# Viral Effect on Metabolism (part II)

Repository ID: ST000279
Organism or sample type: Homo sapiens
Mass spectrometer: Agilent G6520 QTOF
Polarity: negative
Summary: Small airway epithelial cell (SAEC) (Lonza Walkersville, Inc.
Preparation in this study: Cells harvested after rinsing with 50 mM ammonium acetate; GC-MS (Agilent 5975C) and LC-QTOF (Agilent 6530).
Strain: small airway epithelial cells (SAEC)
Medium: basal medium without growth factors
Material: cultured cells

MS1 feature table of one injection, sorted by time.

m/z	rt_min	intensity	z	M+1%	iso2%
594.962	33.72	1.6e3	-	-	-
344.988	33.77	1.2e3	-	-	-
287.100	33.77	9.7e2	-	-	-
263.042	33.79	2.2e3	-	-	-
316.062	33.79	1.0e3	-	-	-
255.027	33.82	1.9e3	-	-	-
257.044	33.82	1.1e3	-	-	-
194.057	33.84	1.2e3	-	-	-
210.925	33.87	1.3e3	-	-	-
276.050	33.89	1.1e3	-	-	-
269.043	33.91	1.1e3	-	-	-
341.026	33.92	1.3e3	-	-	-
580.962	33.92	1.0e3	-	-	-
195.034	33.92	9.8e2	-	-	-
235.042	33.96	9.5e2	-	-	-
234.999	33.96	9.0e2	-	-	-
250.980	33.99	1.0e3	-	-	-
291.101	34.02	1.3e3	-	-	-
262.072	34.02	1.3e3	-	-	-
494.971	34.04	1.5e3	-	-	-
271.019	34.04	1.3e3	-	-	-
347.010	34.07	9.1e2	-	-	-
706.992	34.14	9.7e2	-	-	-
263.100	34.14	9.2e2	-	-	-
248.047	34.16	1.6e3	-	-	-
127.002	34.16	9.9e2	-	-	-
134.974	34.19	1.1e3	-	-	-
194.989	34.21	9.8e2	-	-	-
352.032	34.21	9.3e2	-	-	-
204.913	34.22	1.2e3	-	-	-
210.929	34.24	1.4e3	-	-	-
271.015	34.24	1.2e3	-	-	-
269.042	34.27	1.2e3	-	-	-
607.378	34.27	1.0e3	-	-	-
263.043	34.29	2.1e3	-	-	-
265.028	34.29	1.3e3	-	-	-
248.051	34.36	1.7e3	-	-	-
262.075	34.36	1.2e3	-	-	-
210.925	34.39	1.3e3	-	-	-
286.102	34.41	2.0e3	-	-	-
194.936	34.42	1.5e3	-	-	-
312.990	34.42	9.3e2	-	-	-
271.017	34.47	1.2e3	-	-	-
262.073	34.51	1.4e3	-	-	-
288.908	34.54	9.8e2	-	-	-
430.974	34.56	1.7e3	-	-	-
263.099	34.57	1.0e3	-	-	-
325.183	34.59	1.4e3	-	-	-
344.988	34.71	1.3e3	-	-	-
271.018	34.71	1.1e3	-	-	-
248.048	34.72	1.7e3	-	-	-
